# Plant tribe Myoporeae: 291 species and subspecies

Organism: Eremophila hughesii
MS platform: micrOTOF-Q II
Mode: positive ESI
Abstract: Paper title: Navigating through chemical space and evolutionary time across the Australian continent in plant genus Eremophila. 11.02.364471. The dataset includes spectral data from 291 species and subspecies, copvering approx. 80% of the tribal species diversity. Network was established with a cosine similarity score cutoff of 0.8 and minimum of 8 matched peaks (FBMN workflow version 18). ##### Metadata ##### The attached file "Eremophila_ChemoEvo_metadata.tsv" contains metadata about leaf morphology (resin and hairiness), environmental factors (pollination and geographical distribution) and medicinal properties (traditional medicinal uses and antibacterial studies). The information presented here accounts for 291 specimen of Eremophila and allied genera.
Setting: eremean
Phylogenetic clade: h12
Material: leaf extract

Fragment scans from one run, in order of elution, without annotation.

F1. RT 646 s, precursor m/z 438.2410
m/e, Height [%]
133.0640, 100
283.1707, 49
151.1114, 38
301.1784, 34
185.0925, 28
123.1176, 22
255.1772, 21
95.0846, 20
105.0695, 19
319.1981, 16
169.1250, 14
265.1559, 13
284.1641, 13
302.1812, 13
271.2227, 11
109.1038, 10
275.1597, 10
159.0771, 10
134.0682, 9
170.1510, 8
134.1077, 8
275.1954, 7

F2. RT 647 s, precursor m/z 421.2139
m/e, Height [%]
133.0649, 100
95.0860, 44
283.1685, 29
151.1125, 24
185.0954, 23
105.0714, 23
301.1791, 20
123.1165, 18
265.1648, 15
81.0695, 12
199.1081, 12
134.0691, 11
255.1690, 10
173.0910, 9
229.1513, 9
109.1016, 9
187.1419, 8
159.0817, 8
237.1613, 8
79.0547, 7
106.0731, 7
266.1676, 7

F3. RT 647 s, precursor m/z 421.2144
m/e, Height [%]
133.0643, 100
151.1109, 33
283.1732, 33
95.0858, 31
105.0682, 24
185.0977, 19
159.0809, 15
109.1012, 12
301.1865, 12
123.1166, 11
161.0985, 11
319.1891, 9
255.1760, 9
284.1740, 9
169.1235, 9
107.0847, 9
213.1592, 8
134.0666, 8
199.1159, 7
237.1753, 7
173.1171, 7
256.1727, 7

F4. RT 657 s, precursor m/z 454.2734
m/e, Height [%]
131.0863, 100
169.1201, 29
299.1990, 26
151.1126, 19
149.0968, 17
281.1897, 12
95.0841, 11
129.0731, 11
123.1136, 11
357.1973, 11
297.1859, 10
143.0813, 10
253.1949, 8
300.2087, 8
132.0909, 7
209.1372, 7
359.2236, 7
299.3727, 6
150.0938, 5
157.1213, 5
251.1675, 5
299.2777, 5

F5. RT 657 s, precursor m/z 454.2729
m/e, Height [%]
131.0852, 100
299.1976, 31
129.0693, 18
149.0945, 17
169.1215, 16
95.0839, 15
151.1092, 14
317.2029, 14
109.1014, 12
132.0886, 11
300.2118, 10
281.1917, 9
225.1681, 9
152.1153, 8
316.2045, 7
170.1182, 7
66.0382, 6
173.1295, 6
157.1014, 6
273.2286, 6
123.1186, 6
271.2032, 6

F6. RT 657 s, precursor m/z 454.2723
m/e, Height [%]
131.0844, 100
299.2014, 41
300.2064, 16
95.0859, 15
129.0683, 14
169.1212, 13
151.1115, 13
132.0871, 12
297.1889, 9
281.1859, 9
317.2114, 9
149.0960, 7
170.1378, 7
105.0671, 6
135.1227, 6
357.2047, 6
109.0968, 6
173.1319, 5
253.1880, 5
315.1873, 5
300.2632, 5
317.2564, 5

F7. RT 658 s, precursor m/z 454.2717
m/e, Height [%]
131.0849, 100
299.2035, 34
169.1212, 21
151.1101, 16
149.0955, 15
359.2187, 13
132.0899, 13
129.0747, 11
187.1141, 7
221.1516, 7
95.0864, 6
213.1146, 6
317.2359, 6
300.2010, 6
123.1202, 6
69.0319, 5
211.1519, 5
271.2039, 5
150.0990, 5
281.1907, 4
93.0680, 4

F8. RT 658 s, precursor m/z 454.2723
m/e, Height [%]
131.0859, 100
299.1995, 46
151.1086, 22
149.0945, 17
169.1237, 16
129.0656, 14
95.0858, 14
359.2148, 12
281.1912, 12
149.1205, 10
132.0912, 9
317.2167, 9
297.1861, 9
109.1044, 8
300.2059, 8
85.0804, 5
197.1312, 5
152.1126, 5
143.0796, 4
167.1138, 4
341.2265, 4
360.2913, 4

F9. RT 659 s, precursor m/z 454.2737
m/e, Height [%]
131.0857, 100
299.1966, 37
149.0928, 26
169.1207, 22
151.1113, 14
300.2096, 12
95.0854, 11
129.0698, 9
132.0892, 8
109.1007, 8
185.1264, 7
283.1477, 7
317.2101, 7
281.1840, 6
133.0959, 6
93.0694, 6
253.2005, 6
271.2033, 5
157.1015, 5
174.1373, 5
226.1585, 5
225.1564, 5

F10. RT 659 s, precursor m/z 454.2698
m/e, Height [%]
131.0854, 100
299.1998, 37
169.1209, 32
151.1106, 27
149.0941, 18
281.2006, 15
95.0837, 14
300.1984, 13
317.2120, 10
359.2305, 9
132.0894, 8
123.1196, 7
253.2091, 7
297.1853, 7
360.2410, 7
152.1473, 6
225.1285, 6
357.2055, 6
159.1178, 6
171.1117, 6
132.1125, 5
132.0491, 5

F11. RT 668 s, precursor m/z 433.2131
m/e, Height [%]
145.0650, 100
117.0679, 44
285.1937, 17
373.1935, 15
118.0731, 11
287.1967, 11
267.1765, 10
146.0708, 10
297.1888, 10
109.1003, 9
161.0552, 9
123.1199, 8
313.1826, 7
95.0799, 6
167.0899, 6
201.1250, 6
115.0687, 6
152.1218, 5
213.1241, 5
257.1897, 5
239.1804, 5
214.1538, 5

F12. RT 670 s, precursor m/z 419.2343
m/e, Height [%]
131.0838, 100
299.1991, 18
132.0849, 13
273.1865, 12
281.1848, 6
149.1183, 5
157.1062, 5
121.0964, 5
143.0904, 5
223.1885, 5
348.3760, 5
93.0620, 4
163.1260, 4
